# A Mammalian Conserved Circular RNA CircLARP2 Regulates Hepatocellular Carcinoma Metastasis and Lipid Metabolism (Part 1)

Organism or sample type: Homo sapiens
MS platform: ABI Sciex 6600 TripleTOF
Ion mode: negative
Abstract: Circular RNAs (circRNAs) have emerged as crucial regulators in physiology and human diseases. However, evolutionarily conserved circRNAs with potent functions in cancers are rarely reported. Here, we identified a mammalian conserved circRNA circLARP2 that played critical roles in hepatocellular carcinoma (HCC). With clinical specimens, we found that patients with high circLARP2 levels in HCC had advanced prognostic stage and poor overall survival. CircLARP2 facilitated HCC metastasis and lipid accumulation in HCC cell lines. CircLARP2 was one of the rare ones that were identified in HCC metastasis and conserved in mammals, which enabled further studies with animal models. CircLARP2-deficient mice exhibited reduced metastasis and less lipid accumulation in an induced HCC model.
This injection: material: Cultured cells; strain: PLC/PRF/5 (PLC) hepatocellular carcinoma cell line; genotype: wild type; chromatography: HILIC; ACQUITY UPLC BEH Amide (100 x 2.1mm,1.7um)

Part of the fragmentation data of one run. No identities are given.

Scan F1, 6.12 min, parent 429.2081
Product m/z,rel_int
59.0116,25
88.0373,13
114.0183,13
127.0490,13
128.0313,13
159.0775,25
167.0381,13
215.1139,38
314.1745,25
429.2112,100

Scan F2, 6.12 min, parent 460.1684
Product m/z,rel_int
71.0139,6
74.0268,18
89.0223,12
95.0156,6
104.0338,15
113.0272,40
118.0534,100
119.0310,6
143.0327,6
161.0401,9

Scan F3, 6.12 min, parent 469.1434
Product m/z,rel_int
113.0197,33
118.0503,100
460.2404,33

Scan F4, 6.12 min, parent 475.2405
Product m/z,rel_int
73.0352,25
86.0265,25
88.0399,25
103.0515,25
184.0758,50
201.1009,75
369.1882,50
372.1776,75
372.1992,100
402.1903,50

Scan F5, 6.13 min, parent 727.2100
Product m/z,rel_int
171.0794,67
392.1653,67
477.2209,33
487.1654,33
487.1809,33
517.1891,67
637.2553,33
683.3900,33
697.3714,67
727.2172,100

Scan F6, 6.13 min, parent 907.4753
Product m/z,rel_int
640.0500,8
683.4047,8
727.1603,8
727.2134,16
727.3536,40
727.3839,56
750.0302,8
846.0350,8
907.4778,100

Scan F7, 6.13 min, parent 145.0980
Product m/z,rel_int
42.0007,100
56.9998,40
58.0334,20
60.9914,20
60.9958,20
84.0453,20

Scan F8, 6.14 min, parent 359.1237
Product m/z,rel_int
72.0061,6
74.0256,11
78.9603,17
152.9959,11
171.0040,50
185.0569,11
198.0696,11
211.0812,11
271.0817,11
272.0890,100

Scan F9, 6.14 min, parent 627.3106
Product m/z,rel_int
61.9864,4
184.0681,2
299.0609,2
482.2619,9
512.2731,4
540.2828,4
579.2867,6
597.2637,4
609.2947,6
627.3091,100

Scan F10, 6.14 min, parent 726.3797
Product m/z,rel_int
601.2469,3
615.2680,3
627.2950,3
627.3091,3
645.2432,3
645.2682,6
645.3004,12
646.3181,3
696.3807,4
726.3721,100

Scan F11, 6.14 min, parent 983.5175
Product m/z,rel_int
186.0350,1
645.2397,1
645.2825,2
645.3004,1
726.3115,1
726.3721,10
727.3381,1
727.3608,3
924.0480,1
983.5228,100

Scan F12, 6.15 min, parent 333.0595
Product m/z,rel_int
78.9617,72
88.0361,2
96.9678,4
99.0082,4
103.0487,2
150.0178,6
152.9978,12
171.0041,100
207.0748,4
333.0600,4

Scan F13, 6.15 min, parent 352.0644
Product m/z,rel_int
62.9883,13
87.0527,13
98.0584,52
100.0441,26
113.0347,13
131.0443,13
143.0479,13
165.0393,26
176.0405,100
207.1254,26

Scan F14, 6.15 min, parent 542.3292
Product m/z,rel_int
85.0272,50
113.0257,100
131.0315,50
183.0859,50
184.1121,50
201.0911,50
201.0991,50
240.1306,50
329.1889,50
512.2483,100

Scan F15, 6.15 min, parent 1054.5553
Product m/z,rel_int
1054.5549,100

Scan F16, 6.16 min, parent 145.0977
Product m/z,rel_int
42.0007,100
56.9956,25
84.0441,25

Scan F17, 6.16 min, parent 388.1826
Product m/z,rel_int
74.0196,11
88.0387,17
89.0210,11
101.0233,17
104.0367,100
113.0347,11
131.0411,11
158.0938,42
172.1047,17
358.1754,39

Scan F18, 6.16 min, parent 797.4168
Product m/z,rel_int
767.4086,1
797.4118,100

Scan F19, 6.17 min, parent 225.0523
Product m/z,rel_int
59.0128,100
80.9670,50
88.0387,50

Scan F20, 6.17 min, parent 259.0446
Product m/z,rel_int
41.9998,8
74.0256,100
84.0492,5
108.0329,8
109.0738,8
118.0519,68
127.0523,8
128.0377,17
130.0858,20
137.0716,31

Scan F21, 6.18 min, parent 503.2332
Product m/z,rel_int
71.0140,40
89.0236,40
113.0212,60
114.0528,60
119.0372,60
167.0763,40
183.0422,60
195.0341,40
220.0844,40
503.2372,100

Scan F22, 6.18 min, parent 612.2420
Product m/z,rel_int
100.0413,34
229.0286,34
282.1422,34
372.9426,34
384.1539,67
503.2341,67
568.2844,34
612.2504,100

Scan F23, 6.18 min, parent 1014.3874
Product m/z,rel_int
503.2088,50
555.5409,50
612.2226,100
899.3398,50
954.9412,50
996.3401,100
996.3667,100
1012.1878,50

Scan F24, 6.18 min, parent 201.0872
Product m/z,rel_int
42.0053,25
58.0314,25
59.0182,75
74.0268,100
74.0341,50
125.0723,25
139.0910,25
171.0831,50

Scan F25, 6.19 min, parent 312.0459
Product m/z,rel_int
74.0281,11
78.9604,100
104.0367,11
110.9899,22
154.0616,22
171.0078,43
181.0231,11

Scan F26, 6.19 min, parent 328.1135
Product m/z,rel_int
59.0128,16
78.9579,13
145.0971,3
152.9995,13
168.0440,100
171.0059,5
171.0795,4
187.1119,3
201.0851,2
242.0811,76

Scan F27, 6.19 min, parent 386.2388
Product m/z,rel_int
74.0232,100
88.0400,67
101.0727,67
104.0338,100
130.0601,67
144.1120,100
164.0354,67
240.1697,67
242.0811,67
259.1875,67

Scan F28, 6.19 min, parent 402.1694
Product m/z,rel_int
74.0281,10
101.0233,15
109.0386,10
118.0504,44
127.0491,19
128.0377,10
145.0141,10
145.0598,100
192.9850,24
242.0833,10

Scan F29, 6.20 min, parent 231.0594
Product m/z,rel_int
41.9962,2
58.0281,1
74.0232,75
78.9604,11
82.0300,1
96.9677,2
100.0202,3
104.0352,100
105.0409,1
152.9908,2

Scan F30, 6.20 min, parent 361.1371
Product m/z,rel_int
59.0138,4
74.0268,24
78.9591,14
104.0338,100
152.9943,9
168.0458,31
171.0059,2
242.0832,50
